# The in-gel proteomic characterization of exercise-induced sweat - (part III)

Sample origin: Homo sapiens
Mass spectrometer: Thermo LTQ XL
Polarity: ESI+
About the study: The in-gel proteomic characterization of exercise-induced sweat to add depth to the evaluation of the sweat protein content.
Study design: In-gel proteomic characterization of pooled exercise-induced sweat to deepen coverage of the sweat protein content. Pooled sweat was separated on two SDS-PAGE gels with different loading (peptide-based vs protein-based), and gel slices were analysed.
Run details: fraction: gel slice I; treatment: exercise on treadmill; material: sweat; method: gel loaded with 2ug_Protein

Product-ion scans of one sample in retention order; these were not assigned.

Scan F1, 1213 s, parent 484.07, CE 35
Product m/z	200.04	232.07	258.15	272.99	276.05	307.09	323.10	334.25	362.21	375.10	377.12	393.14	425.10	465.17	466.15	467.16	474.11	475.04
Abundance	12	18	17	18	10	22	47	13	11	10	29	51	23	36	100	88	13	20

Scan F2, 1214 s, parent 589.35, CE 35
Product m/z	201.14	240.15	243.21	258.19	269.19	276.12	314.04	389.30	443.35	474.94	553.30	570.52	571.33	572.31	573.44	579.35	580.14	580.97
Abundance	15	10	14	25	12	22	22	52	21	67	19	16	100	80	19	18	39	10

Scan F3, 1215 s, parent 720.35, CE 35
Product m/z	423.28	544.47	556.29	574.37	605.83	606.52	654.32	672.55	684.49	689.24	690.46	698.84	700.45	701.60	702.47	703.44	707.60	710.46
Abundance	9	7	14	36	9	6	7	19	16	8	34	6	20	22	100	10	8	6

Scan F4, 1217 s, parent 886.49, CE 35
Product m/z	325.23	513.43	514.43	540.39	554.29	558.48	572.46	618.33	635.37	636.43	653.42	655.44	672.49	722.54	842.61	867.58	868.53	869.53
Abundance	12	100	20	7	8	60	11	13	12	25	19	8	28	8	8	11	20	13

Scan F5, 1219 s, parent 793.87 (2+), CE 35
Product m/z	360.28	558.39	626.43	635.45	636.06	652.54	690.97	691.59	723.51	763.49	772.03	775.29	776.29	824.52	825.48	987.56	988.64	1269.79
Abundance	10	7	13	100	23	10	20	8	12	10	9	8	14	32	6	42	14	15

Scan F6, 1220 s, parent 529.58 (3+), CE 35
Product m/z	300.14	318.05	326.72	360.25	468.28	489.28	509.15	511.30	512.27	517.83	520.55	614.47	626.59	635.50	652.36	691.11	700.27	935.50
Abundance	9	7	6	16	6	13	45	15	18	10	8	9	6	100	14	18	30	5

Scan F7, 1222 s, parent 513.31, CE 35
Product m/z	155.14	175.17	268.18	311.23	326.36	338.38	339.25	356.31	416.30	451.38	453.41	478.34	479.38	494.40	495.32	496.29	503.30	504.20
Abundance	7	22	31	29	6	7	34	13	7	6	24	9	17	12	58	100	6	11

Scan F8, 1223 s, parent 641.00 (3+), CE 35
Product m/z	314.22	530.82	563.21	595.59	622.52	623.48	629.47	795.63	796.27	844.04	844.67	892.61
Abundance	21	15	10	100	7	4	6	82	15	35	9	10

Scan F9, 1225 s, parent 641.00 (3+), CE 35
Product m/z	235.26	314.19	530.95	563.28	595.65	623.29	629.56	795.54	796.19	844.34	892.94
Abundance	4	19	15	11	100	4	4	50	47	44	11

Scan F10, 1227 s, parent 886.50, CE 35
Product m/z	325.15	439.24	513.40	514.46	523.39	540.43	558.36	572.50	618.22	635.42	636.41	653.43	655.52	672.46	842.64	867.63	868.64	869.63
Abundance	14	8	100	22	8	12	80	10	15	16	29	20	8	35	11	12	24	13

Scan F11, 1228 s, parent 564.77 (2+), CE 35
Product m/z	246.19	297.06	354.13	443.22	466.37	467.11	483.11	513.35	546.21	546.90	547.55	598.23	616.28	628.48	757.46	814.54	865.32	885.63
Abundance	15	10	11	12	11	12	25	100	14	26	21	19	12	93	10	27	16	13

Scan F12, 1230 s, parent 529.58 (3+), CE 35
Product m/z	300.16	317.97	326.74	360.29	396.10	489.41	509.04	510.05	511.19	512.22	517.78	520.07	520.75	635.44	636.06	652.50	690.92	700.12
Abundance	13	18	11	18	12	25	90	18	39	34	14	15	10	100	19	23	24	44

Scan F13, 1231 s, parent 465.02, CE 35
Product m/z	370.92	444.51	445.11	446.35	447.12	448.16	455.25	456.17
Abundance	4	10	63	30	100	29	5	7

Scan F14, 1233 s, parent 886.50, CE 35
Product m/z	325.21	333.34	340.22	513.40	514.43	540.38	558.41	618.37	635.39	636.43	653.47	655.48	672.47	740.50	842.54	867.49	868.61	869.54
Abundance	13	7	7	100	17	9	83	14	16	29	24	7	32	7	10	11	26	13

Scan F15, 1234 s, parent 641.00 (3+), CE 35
Product m/z	314.15	530.77	563.09	595.49	605.42	622.42	623.40	787.04	795.51	796.17	844.34	892.50
Abundance	22	12	10	100	6	11	10	4	75	18	41	8

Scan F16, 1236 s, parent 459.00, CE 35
Product m/z	232.01	250.13	281.02	331.15	338.97	352.10	382.96	384.11	401.00	440.45	441.31	442.12
Abundance	6	8	7	4	23	100	41	4	13	5	21	16

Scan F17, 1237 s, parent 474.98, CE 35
Product m/z	263.87	265.95	295.84	296.90	297.95	338.91	365.86	429.94	439.04	456.38	457.30	458.10
Abundance	5	22	23	6	11	5	4	9	6	8	38	100

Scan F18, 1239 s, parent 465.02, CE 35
Product m/z	255.95	445.00	446.40	447.09	448.17	455.50
Abundance	5	82	30	100	27	5

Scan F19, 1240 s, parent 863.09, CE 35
Product m/z	747.42	748.46	749.21	764.41	816.44	818.58	826.25	827.60	828.50	836.79	842.10	843.05	844.36	845.41	846.17	848.67	849.74	851.41
Abundance	14	75	41	18	16	18	16	34	15	21	20	15	97	100	30	15	19	25

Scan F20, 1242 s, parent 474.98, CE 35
Product m/z	264.07	266.01	295.88	296.99	298.01	339.00	429.82	439.00	456.35	457.26	458.09
Abundance	4	20	21	6	12	4	9	5	7	32	100

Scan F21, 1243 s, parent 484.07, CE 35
Product m/z	199.93	231.96	233.96	258.17	273.03	276.03	304.04	307.13	323.12	334.07	368.17	375.20	377.12	393.16	425.21	465.31	466.12	467.13
Abundance	19	26	13	18	21	11	12	16	60	16	12	13	42	51	17	25	56	100

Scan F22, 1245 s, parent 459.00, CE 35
Product m/z	232.03	250.03	281.01	331.01	338.50	339.11	352.09	382.98	401.11	441.04	442.08
Abundance	8	11	8	6	10	21	100	66	12	22	30

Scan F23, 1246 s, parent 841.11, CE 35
Product m/z	343.27	726.57	786.73	796.78	800.53	803.16	805.48	806.54	818.51	819.30	820.22	821.34	822.70	823.67	824.62	826.70	828.52	829.67
Abundance	18	22	18	14	13	18	24	34	14	15	30	17	100	82	27	29	50	23

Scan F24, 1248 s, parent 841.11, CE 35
Product m/z	343.29	560.58	720.62	726.40	742.61	804.61	814.18	818.36	818.99	820.05	821.00	821.70	822.53	823.44	824.21	824.93	828.02	829.11
Abundance	33	17	18	16	18	22	19	15	19	27	17	15	74	100	48	34	55	27

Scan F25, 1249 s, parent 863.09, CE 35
Product m/z	748.02	748.84	769.58	799.38	812.26	813.73	817.81	827.48	828.39	832.22	837.05	840.21	842.82	844.07	844.79	845.58	846.55	849.28
Abundance	38	64	16	16	24	39	21	17	22	28	18	17	22	56	60	100	24	17

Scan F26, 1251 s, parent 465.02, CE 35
Product m/z	445.14	446.25	447.08	448.05
Abundance	100	11	86	26

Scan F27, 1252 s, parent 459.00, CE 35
Product m/z	231.97	250.05	281.00	331.14	338.25	339.06	352.11	382.95	401.03	441.22	442.07
Abundance	5	14	7	7	5	34	100	85	12	22	31

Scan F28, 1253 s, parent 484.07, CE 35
Product m/z	184.18	199.97	231.95	258.09	273.08	302.03	304.12	307.05	323.08	334.19	375.09	377.13	393.13	425.06	465.31	466.15	467.15	474.55
Abundance	12	18	26	18	19	10	14	18	51	17	14	37	53	19	22	52	100	17

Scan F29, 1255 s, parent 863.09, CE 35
Product m/z	443.23	652.48	706.21	747.77	748.59	749.56	813.88	816.33	827.31	828.53	830.23	831.54	841.87	844.51	845.47	846.49	847.43	848.73
Abundance	12	16	10	16	55	10	19	10	13	13	10	13	22	100	100	16	17	15

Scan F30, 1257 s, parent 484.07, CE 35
Product m/z	184.10	200.06	231.95	234.03	258.05	273.00	302.09	306.97	323.13	334.16	368.08	375.14	377.08	393.17	425.10	465.16	466.12	467.13
Abundance	12	21	20	12	15	23	12	23	56	17	12	13	38	51	25	17	61	100

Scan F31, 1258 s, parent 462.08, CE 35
Product m/z	178.14	352.16	354.15	355.21	385.17	387.96	389.00	426.36	427.18	428.09	443.47	444.37	445.17	453.65
Abundance	14	4	11	5	5	7	6	6	15	26	20	55	100	7

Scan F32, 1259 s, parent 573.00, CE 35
Product m/z	383.04	459.04
Abundance	26	100

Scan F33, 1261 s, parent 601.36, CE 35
Product m/z	204.11	299.08	317.22	353.06	370.29	374.48	398.17	427.23	431.33	437.36	455.37	487.08	505.10	565.31	566.41	581.15	583.38	585.88
Abundance	20	32	21	22	53	17	32	28	100	28	14	23	16	20	33	32	93	14

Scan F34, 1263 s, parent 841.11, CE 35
Product m/z	343.43	726.21	727.10	742.53	797.83	802.21	804.26	805.44	806.39	818.44	819.94	820.85	822.39	823.33	824.36	825.55	828.15	828.86
Abundance	14	22	15	15	15	14	18	33	36	39	27	21	53	100	28	25	40	12

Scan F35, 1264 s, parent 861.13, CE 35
Product m/z	443.35	651.96	747.73	748.39	749.13	799.58	809.15	814.57	815.56	826.51	832.37	835.42	842.18	844.57	845.40	846.34	847.62	849.05
Abundance	19	21	12	35	15	13	24	26	14	32	28	22	13	100	67	18	28	38

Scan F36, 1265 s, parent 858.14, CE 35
Product m/z	647.53	655.47	726.42	743.50	759.81	765.67	766.74	794.48	805.42	806.49	819.57	820.69	821.75	827.15	837.75	839.67	840.58	841.55
Abundance	12	5	7	6	24	100	5	6	17	6	5	6	5	5	7	21	21	10

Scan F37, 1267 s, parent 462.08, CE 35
Product m/z	178.02	327.20	389.10	426.32	427.15	428.11	443.37	444.24	445.05
Abundance	18	6	4	4	11	26	7	49	100

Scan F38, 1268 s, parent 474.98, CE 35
Product m/z	264.10	265.95	295.91	296.97	298.05	429.98	439.06	456.57	457.41	458.11
Abundance	5	22	22	4	12	7	5	8	30	100

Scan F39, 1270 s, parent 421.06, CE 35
Product m/z	210.04	403.06	404.08
Abundance	100	8	29

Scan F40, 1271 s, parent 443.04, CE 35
Product m/z	155.98	200.06	232.03	265.02	266.01	323.03	336.05	425.49	426.12
Abundance	5	33	9	26	100	15	11	17	33

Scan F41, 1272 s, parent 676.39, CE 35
Product m/z	240.12	258.23	270.18	276.20	287.96	373.32	389.36	399.28	401.23	484.30	485.22	494.30	502.43	512.29	530.34	628.44	657.88	658.50
Abundance	27	77	61	68	48	23	80	26	47	21	22	37	100	59	56	24	22	97

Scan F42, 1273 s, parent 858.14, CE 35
Product m/z	647.57	678.68	708.35	726.36	743.20	744.47	754.11	765.73	787.45	803.83	805.62	823.87	831.60	837.04	839.43	840.44	841.45	845.06
Abundance	12	9	12	12	8	7	7	100	8	10	11	10	13	10	31	37	15	14

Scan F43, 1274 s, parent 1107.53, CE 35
Product m/z	327.29	438.17	468.39	573.28	583.39	601.25	666.34	758.57	776.47	777.56	794.49	886.43	904.59	905.51	923.54	1071.71	1089.52	1090.60
Abundance	4	5	12	5	5	5	7	6	14	7	100	5	6	20	12	5	25	11

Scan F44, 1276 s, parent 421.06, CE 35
Product m/z	210.04	403.10	404.04
Abundance	100	10	30

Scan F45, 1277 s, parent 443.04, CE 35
Product m/z	156.01	199.97	232.00	265.12	266.05	323.08	336.10	425.24	426.06
Abundance	6	35	10	31	100	14	13	9	41

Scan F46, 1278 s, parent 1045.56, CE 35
Product m/z	521.42	634.52	741.53	758.54	827.59	828.66	845.70	983.68	997.75	1001.67	1009.76	1010.70	1015.67	1027.70	1028.70
Abundance	6	4	8	17	5	4	7	5	7	30	8	9	33	100	37

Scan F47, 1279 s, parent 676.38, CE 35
Product m/z	240.11	258.16	270.06	276.18	288.02	373.25	383.19	389.26	399.24	401.19	467.29	485.31	494.31	502.40	512.39	530.31	628.53	658.43
Abundance	18	63	58	55	41	18	17	67	26	35	17	18	27	76	55	46	19	100

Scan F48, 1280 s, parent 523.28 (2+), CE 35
Product m/z	238.05	270.14	379.84	405.57	414.37	423.36	505.26	506.06	514.34	590.46	758.53	845.62
Abundance	6	5	15	10	100	30	32	5	15	12	24	14

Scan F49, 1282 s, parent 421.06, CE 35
Product m/z	210.01	403.16	404.06
Abundance	100	8	26

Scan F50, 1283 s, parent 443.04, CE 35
Product m/z	156.07	199.98	232.11	265.01	266.00	323.09	336.06	425.20	426.08
Abundance	6	37	8	28	100	15	12	9	42

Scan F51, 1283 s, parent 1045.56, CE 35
Product m/z	521.21	698.51	741.50	758.52	827.52	845.61	983.72	997.78	1001.66	1009.69	1010.73	1015.74	1027.11	1027.74	1028.73
Abundance	8	5	9	18	6	7	5	8	31	10	9	36	7	100	38

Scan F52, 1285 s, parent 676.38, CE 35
Product m/z	240.14	243.16	258.22	270.09	276.16	288.02	373.22	389.24	399.28	401.18	484.30	485.36	494.23	502.32	512.31	530.43	628.52	658.53
Abundance	23	20	83	68	62	49	21	82	33	43	21	24	39	93	69	56	23	100

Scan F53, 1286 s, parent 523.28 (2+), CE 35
Product m/z	238.24	379.82	405.67	414.40	423.38	505.30	506.01	514.42	590.47	758.53	845.52
Abundance	5	14	7	100	30	25	7	12	12	21	12

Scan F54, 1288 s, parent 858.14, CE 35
Product m/z	584.42	708.45	726.78	743.39	759.57	764.43	765.46	799.70	805.53	814.30	833.03	836.82	838.96	839.58	840.47	841.33	843.33	845.69
Abundance	12	28	15	12	39	16	100	16	15	18	21	23	40	52	61	50	24	14

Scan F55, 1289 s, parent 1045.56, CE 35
Product m/z	521.21	634.41	652.52	698.40	741.49	758.51	827.54	828.58	845.73	983.62	997.76	1001.62	1009.70	1010.66	1015.70	1027.70	1028.78
Abundance	8	5	4	5	8	17	5	4	6	7	6	31	10	9	35	100	40

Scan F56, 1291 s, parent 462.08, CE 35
Product m/z	178.06	427.27	428.22	443.55	444.35	445.13
Abundance	19	15	25	6	34	100

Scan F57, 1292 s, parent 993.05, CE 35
Product m/z	572.34	618.56	752.33	764.48	778.89	784.04	829.42	864.69	896.03	911.45	928.37	956.64	957.85	971.33	972.40	974.53	975.54	976.31
Abundance	14	12	19	12	16	28	16	63	12	14	19	12	41	18	16	44	100	13

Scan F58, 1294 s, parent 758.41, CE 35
Product m/z	365.17	434.25	480.41	497.26	513.46	549.32	566.55	567.35	584.63	680.53	696.52	698.56	714.52	722.64	723.50	724.54	740.56	741.55
Abundance	7	7	14	9	22	7	10	8	7	9	11	17	33	12	12	7	100	86

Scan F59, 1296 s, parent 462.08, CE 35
Product m/z	178.06	427.24	428.08	443.54	444.31	445.10
Abundance	18	16	23	6	33	100

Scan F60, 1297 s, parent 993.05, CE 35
Product m/z	367.24	518.01	531.25	572.89	789.75	829.56	864.66	928.20	943.76	945.67	948.47	956.42	962.73	965.25	973.26	974.61	975.64	979.11
Abundance	23	21	14	26	15	19	22	35	28	21	17	13	33	40	15	100	66	18
